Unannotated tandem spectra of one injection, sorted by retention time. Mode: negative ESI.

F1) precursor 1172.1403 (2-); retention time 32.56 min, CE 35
Large [>33%] | 1058.434 1106.898 1155.362 1971.070
Medium [8-33%] | 810.465 913.295 1045.811 1085.950 1094.490 1098.045 1098.748 1107.739 1143.150 1151.171 1151.776 1156.261 1515.838 1516.828 1874.939 1972.032 1973.064
Small [<8%] | 793.452 811.516 847.982 904.401 905.234 936.916 985.226 1037.022 1049.868 1059.280 1154.624 1472.776 1873.832 1955.062 1987.957

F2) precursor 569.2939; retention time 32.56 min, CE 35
Large [>33%] | 454.346 551.332
Medium [8-33%] | 436.351
Small [<8%] | 418.376 440.444 533.321 552.411

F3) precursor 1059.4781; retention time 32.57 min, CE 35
Large [>33%] | 718.351 961.671
Medium [8-33%] | 520.334 961.026
Small [<8%] | 476.278 656.442 666.447 674.500 700.437 917.601 931.716 943.437 1041.576

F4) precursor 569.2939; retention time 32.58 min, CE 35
Large [>33%] | 454.339 551.327
Medium [8-33%] | 436.331
Small [<8%] | 440.384 533.401 552.324

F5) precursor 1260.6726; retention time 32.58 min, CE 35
Large [>33%] | 1242.657
Medium [8-33%] | 787.500 1145.669 1243.747
Small [<8%] | 454.395 933.509 1084.586 1128.752 1225.586

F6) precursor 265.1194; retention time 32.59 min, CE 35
Large [>33%] | 221.051

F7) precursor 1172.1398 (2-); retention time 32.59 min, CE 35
Large [>33%] | 1058.841 1107.387 1155.521 1972.017
Medium [8-33%] | 810.461 811.479 913.434 985.711 1037.707 1046.367 1086.294 1098.623 1106.780 1108.295 1143.095 1151.827 1156.311 1515.807 1516.817 1517.822 1874.997 1972.992
Small [<8%] | 793.453 794.465 799.722 847.867 914.177 937.334 993.575 1050.293 1094.605 1099.510 1143.912 1152.801 1876.027 1971.023

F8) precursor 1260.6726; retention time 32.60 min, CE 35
Large [>33%] | 1242.619 1243.638
Medium [8-33%] | 787.458 1145.677 1146.687 1244.631
Small [<8%] | 454.288 744.496 788.544 933.506 1084.683 1085.781 1128.141 1128.839 1129.726 1225.630 1226.681

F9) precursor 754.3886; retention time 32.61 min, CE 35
Large [>33%] | 719.413 736.448
Medium [8-33%] | 639.463
Small [<8%] | 737.515

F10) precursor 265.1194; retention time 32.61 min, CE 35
Large [>33%] | 221.059

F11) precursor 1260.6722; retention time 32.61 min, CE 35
Large [>33%] | 1145.663 1242.585
Medium [8-33%] | 787.475 1243.609
Small [<8%] | 454.257 933.601 1084.611 1128.642 1225.702

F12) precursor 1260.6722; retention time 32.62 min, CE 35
Large [>33%] | 1242.600 1243.632
Medium [8-33%] | 787.472 1145.645 1146.657 1244.763
Small [<8%] | 454.276 788.496 933.652 1084.634 1085.627 1128.623 1129.564 1225.722 1226.812

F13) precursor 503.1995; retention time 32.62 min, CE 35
Large [>33%] | 485.223
Medium [8-33%] | 467.263
Small [<8%] | 241.146 339.188

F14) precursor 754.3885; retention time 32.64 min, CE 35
Large [>33%] | 719.453 736.447
Small [<8%] | 639.539 737.406

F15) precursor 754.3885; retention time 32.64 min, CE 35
Large [>33%] | 719.458 720.463 736.470 737.429
Medium [8-33%] | 639.498
Small [<8%] | 571.460 636.440 640.614 738.414

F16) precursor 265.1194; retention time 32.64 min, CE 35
Large [>33%] | 221.093

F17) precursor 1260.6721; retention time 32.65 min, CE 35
Large [>33%] | 1145.657 1242.656
Medium [8-33%] | 787.459 1225.584 1243.638
Small [<8%] | 454.416 867.592 933.680 1084.665 1128.578

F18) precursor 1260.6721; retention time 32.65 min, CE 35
Large [>33%] | 1242.630 1243.653
Medium [8-33%] | 787.465 1145.697 1146.668 1244.760
Small [<8%] | 454.315 788.629 867.544 933.597 1084.635 1085.730 1128.577 1129.654 1225.644 1226.730

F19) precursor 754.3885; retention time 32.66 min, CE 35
Large [>33%] | 719.418 736.394
Medium [8-33%] | 639.476
Small [<8%] | 737.499

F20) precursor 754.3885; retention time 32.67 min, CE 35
Large [>33%] | 719.507 720.461 736.451 737.432
Medium [8-33%] | 639.534
Small [<8%] | 571.463 640.600 738.493

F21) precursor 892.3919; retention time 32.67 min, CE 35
Large [>33%] | 597.377 874.401
Medium [8-33%] | 615.357 856.337
Small [<8%] | 448.261 517.435 614.512 632.397

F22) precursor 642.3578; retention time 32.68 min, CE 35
Large [>33%] | 624.439
Medium [8-33%] | 496.432 600.445 625.368
Small [<8%] | 399.365 468.313 479.368 486.350 513.460 582.396 606.518 607.460

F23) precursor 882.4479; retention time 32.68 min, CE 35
Large [>33%] | 864.467 865.518
Medium [8-33%] | 847.565
Small [<8%] | 639.528 719.429 846.723

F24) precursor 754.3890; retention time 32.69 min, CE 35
Large [>33%] | 719.499 720.459 736.455 737.432
Medium [8-33%] | 639.494
Small [<8%] | 571.480 636.500 640.530 711.537 738.425

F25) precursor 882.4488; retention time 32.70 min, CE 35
Large [>33%] | 864.438 865.462
Medium [8-33%] | 719.447 847.512
Small [<8%] | 639.560 846.621

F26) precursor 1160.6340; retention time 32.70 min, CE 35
Large [>33%] | 711.449 900.536
Medium [8-33%] | 354.373 803.560 1142.585 1143.637
Small [<8%] | 336.368 451.348 804.572 839.514 856.556 914.656 1029.459 1031.763

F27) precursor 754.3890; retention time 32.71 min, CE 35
Large [>33%] | 720.457 721.487 737.458 738.460
Medium [8-33%] | 624.436 739.522
Small [<8%] | 496.400 571.420 572.527 582.467 600.441 636.415 637.441 640.476 641.382 654.424 694.455 711.433 712.500 714.587

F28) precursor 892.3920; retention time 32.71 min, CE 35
Large [>33%] | 597.423 874.399
Medium [8-33%] | 615.474 856.360
Small [<8%] | 448.326 517.386 632.424

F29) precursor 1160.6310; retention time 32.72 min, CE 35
Large [>33%] | 711.484 900.505
Medium [8-33%] | 354.315 803.597 1142.588 1143.684
Small [<8%] | 336.363 451.355 469.441 804.616 839.544 914.565 1029.436 1125.646

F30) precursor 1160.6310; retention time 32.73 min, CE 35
Large [>33%] | 711.441 900.557 901.616
Medium [8-33%] | 354.357 712.553 803.581 804.646 1142.621 1143.608
Small [<8%] | 336.405 451.323 694.346 839.631 840.675 856.662 857.684 914.457 1029.521 1144.630

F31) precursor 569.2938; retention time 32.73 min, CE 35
Large [>33%] | 454.381 551.335 552.344
Medium [8-33%] | 436.337 437.402 455.341
Small [<8%] | 228.177 440.432 508.224 533.355

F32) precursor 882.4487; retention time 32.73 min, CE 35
Large [>33%] | 864.465 865.469
Medium [8-33%] | 847.457
Small [<8%] | 639.498 719.528 846.747

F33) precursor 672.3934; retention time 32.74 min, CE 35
Large [>33%] | 512.455 513.431 557.419 628.514
Medium [8-33%] | 556.357 584.570 654.419
Small [<8%] | 610.551 653.399 655.311

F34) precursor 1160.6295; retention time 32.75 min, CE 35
Large [>33%] | 711.483 900.518
Medium [8-33%] | 354.292 803.614 1142.603 1143.635
Small [<8%] | 336.356 451.264 600.382 804.665 839.520 882.521 914.574 1029.408

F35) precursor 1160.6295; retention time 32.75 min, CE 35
Large [>33%] | 711.440 900.524 901.529
Medium [8-33%] | 354.301 712.468 803.543 804.649 1142.576 1143.582
Small [<8%] | 336.209 451.290 482.478 839.532 856.556 914.609 1029.509 1030.552 1144.655

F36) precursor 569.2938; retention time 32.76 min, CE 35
Large [>33%] | 454.342 551.344
Medium [8-33%] | 436.361 437.391 455.411 552.326
Small [<8%] | 440.383 533.350

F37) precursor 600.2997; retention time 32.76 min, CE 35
Large [>33%] | 212.129 241.094 340.227 582.333 583.432
Medium [8-33%] | 197.131 224.122 229.131 230.245 296.344 358.372 369.211 370.340 387.319 453.145 467.421
Small [<8%] | 179.943 181.076 238.116 239.037 256.200 259.304 308.267 323.268 352.193 357.690 449.287 466.683 469.051 471.430 484.289 538.484 565.396 581.684

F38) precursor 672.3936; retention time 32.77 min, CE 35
Large [>33%] | 512.455 513.512 557.437 628.511
Medium [8-33%] | 556.372 654.446
Small [<8%] | 243.134 494.458 584.436 592.575 610.470 653.344 655.511

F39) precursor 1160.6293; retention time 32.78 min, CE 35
Large [>33%] | 711.415 900.504 901.539
Medium [8-33%] | 354.253 712.455 803.555 804.600 1142.578 1143.570
Small [<8%] | 336.333 451.279 600.408 693.531 839.553 914.511 1029.523 1030.549 1031.598 1144.640

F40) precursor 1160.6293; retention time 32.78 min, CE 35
Large [>33%] | 712.464 900.642 901.573 1143.598
Medium [8-33%] | 354.230 711.434 804.514 902.613 1144.596
Small [<8%] | 336.232 355.257 451.234 452.388 469.811 483.126 695.465 713.435 803.625 805.495 840.485 841.621 857.596 858.616 883.620 915.642 1030.515 1031.570 1126.763 1145.615

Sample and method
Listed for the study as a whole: food metagenome, blank sample
Acquired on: LTQ-FT (Thermo Fisher Scientific)
Sample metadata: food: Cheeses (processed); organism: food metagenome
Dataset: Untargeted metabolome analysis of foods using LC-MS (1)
